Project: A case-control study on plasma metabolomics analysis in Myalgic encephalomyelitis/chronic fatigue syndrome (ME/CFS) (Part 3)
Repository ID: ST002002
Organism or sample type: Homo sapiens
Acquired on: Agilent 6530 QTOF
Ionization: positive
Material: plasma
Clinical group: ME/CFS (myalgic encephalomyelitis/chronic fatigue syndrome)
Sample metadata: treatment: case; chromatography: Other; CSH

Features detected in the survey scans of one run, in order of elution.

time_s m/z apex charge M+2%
627 178.121 3.6e3 - -
627 257.227 2.9e3 - -
627 219.209 2.7e3 - -
627 888.785 2.5e3 - -
627 270.020 2.5e3 - -
627 910.845 2.2e3 1 -
628 300.147 7.0e3 - -
628 205.187 3.9e3 - -
628 283.262 3.2e3 - -
628 911.692 3.0e3 - -
628 217.195 2.2e3 - -
628 890.811 7.4e3 1 -
628 889.797 4.4e3 - -
628 261.149 3.5e3 - -
628 228.103 3.3e3 - -
628 272.265 3.2e3 - -
628 383.329 3.2e3 - -
629 915.812 9.4e3 - -
629 948.876 5.8e3 - -
629 697.589 4.2e3 1 -
629 566.943 3.0e3 - -
629 1009.889 2.5e3 - -
629 353.253 2.5e3 - -
629 997.663 2.4e3 - -
629 246.240 2.4e3 - -
629 134.100 2.3e3 - -
629 385.345 2.2e3 - -
629 242.120 6.0e3 - -
630 778.593 3.0e3 - -
630 269.247 2.9e3 - -
630 856.738 2.5e3 - -
630 465.376 2.2e3 - -
630 934.869 7.6e3 1 -
630 772.680 6.3e3 - -
630 368.271 4.7e3 - -
630 267.253 4.5e3 - -
630 974.874 3.8e3 - -
630 230.137 3.7e3 - -
630 258.101 3.5e3 - -
630 913.804 3.4e3 - -
